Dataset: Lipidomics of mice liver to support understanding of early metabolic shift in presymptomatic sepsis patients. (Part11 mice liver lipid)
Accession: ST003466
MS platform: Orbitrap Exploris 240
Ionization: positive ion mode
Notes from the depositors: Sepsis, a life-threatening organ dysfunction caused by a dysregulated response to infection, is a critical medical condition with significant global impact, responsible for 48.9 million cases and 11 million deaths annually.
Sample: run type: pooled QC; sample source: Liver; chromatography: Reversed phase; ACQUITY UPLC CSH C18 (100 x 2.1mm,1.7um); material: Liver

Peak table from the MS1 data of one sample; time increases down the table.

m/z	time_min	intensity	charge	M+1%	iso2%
853.656	14.22	5.0e5	-	-	-
1261.329	14.22	4.3e5	-	-	-
899.652	14.22	4.1e5	1	55	-
895.640	14.22	4.1e5	1	48	-
693.687	14.22	3.8e5	-	-	-
470.369	14.22	2.4e5	-	-	-
1035.625	14.22	2.3e5	-	-	-
716.437	14.22	2.1e5	-	-	-
686.202	14.22	1.9e5	-	-	-
427.327	14.22	1.9e5	-	-	-
696.649	14.22	1.8e5	-	-	-
603.532	14.23	1.3e6	1	39	-
900.708	14.23	6.1e5	-	-	-
1253.135	14.23	4.8e5	1	79	-
870.695	14.23	4.3e5	-	-	-
838.182	14.23	4.1e5	-	-	-
833.606	14.23	3.5e5	-	-	-
967.639	14.23	3.5e5	-	-	-
827.616	14.23	3.0e5	-	-	-
803.589	14.23	2.1e5	-	-	-
331.248	14.23	1.9e5	-	-	-
514.395	14.23	1.9e5	-	-	-
1200.071	14.24	1.2e6	1	86	35
1281.367	14.24	2.9e5	-	-	-
681.498	14.25	6.6e5	1	44	-
1232.040	14.25	6.0e5	1	74	48
844.679	14.25	5.8e5	1	53	-
313.274	14.25	5.4e5	-	-	-
749.485	14.25	3.2e5	1	47	-
710.394	14.25	2.3e5	-	-	-
876.647	14.25	1.8e5	-	-	-
656.621	14.26	2.0e6	1	41	13
642.603	14.26	2.0e6	1	46	-
687.514	14.26	1.0e6	1	47	12
750.408	14.26	7.1e5	1	54	47
670.634	14.26	6.6e5	1	46	-
341.305	14.26	6.4e5	-	-	-
597.545	14.26	5.8e5	1	49	-
755.501	14.26	2.7e5	-	-	-
679.564	14.26	2.3e5	-	-	-
882.698	14.26	1.8e5	-	-	-
1267.261	14.27	9.0e5	-	-	-
677.486	14.27	3.5e5	-	-	-
950.802	14.27	2.5e5	-	-	-
704.508	14.27	2.5e5	-	-	-
1226.087	14.27	1.8e5	-	-	-
1242.080	14.29	7.5e5	1	88	40
894.695	14.29	5.7e5	1	56	26
668.618	14.29	3.2e5	-	-	-
626.235	14.29	1.8e5	-	-	-
640.588	14.30	1.9e6	1	45	-
1057.275	14.30	1.7e6	1	88	55
1056.275	14.30	1.5e6	-	-	-
661.518	14.30	9.3e5	1	46	15
721.596	14.30	6.5e5	1	62	-
1121.242	14.30	4.5e5	-	-	-
1112.339	14.30	3.8e5	1	93	-
716.641	14.30	2.9e5	1	52	-
682.636	14.30	2.9e5	1	59	-
815.599	14.30	2.6e5	-	-	-
1170.417	14.31	1.6e6	1	107	109
1148.825	14.31	8.0e5	1	59	28
1156.383	14.31	6.8e5	1	90	63
1142.383	14.31	6.1e5	1	100	89
1155.380	14.31	5.1e5	-	-	-
620.577	14.31	2.4e5	-	-	-
955.758	14.31	1.9e5	1	76	-
720.538	14.31	1.8e5	-	-	-
666.603	14.32	8.5e5	1	51	-
671.559	14.32	8.2e5	1	44	-
841.716	14.32	4.4e5	1	62	-
687.534	14.32	2.9e5	-	-	-
759.567	14.32	2.1e5	-	-	-
681.484	14.32	1.9e5	-	-	-
1130.294	14.33	1.1e6	1	110	-
771.608	14.33	7.0e5	-	-	-
537.572	14.33	4.0e5	-	-	-
1186.357	14.33	3.5e5	1	115	103
758.607	14.33	3.2e5	-	-	-
1476.107	14.33	2.1e5	-	-	-
770.607	14.34	7.1e5	-	-	-
785.620	14.34	5.0e5	-	-	-
610.661	14.34	3.4e5	1	47	-
1282.308	14.34	2.1e5	-	-	-
925.740	14.34	2.0e5	1	60	-
774.357	14.35	3.2e5	1	37	-
833.606	14.35	3.2e5	-	-	-
625.237	14.35	2.7e5	-	-	-
811.626	14.35	2.2e5	-	-	-
870.694	14.36	6.1e5	1	64	23
1397.170	14.36	2.9e5	1	78	-
835.619	14.36	2.2e5	-	-	-
686.585	14.37	1.5e6	1	49	-
707.703	14.37	6.9e5	-	-	-
772.275	14.37	4.6e5	1	68	51
1318.232	14.37	2.8e5	-	-	-
629.549	14.37	2.6e5	1	49	-
693.689	14.38	2.8e5	1	45	-
705.601	14.38	2.7e5	-	-	-
706.683	14.38	2.0e5	-	-	-
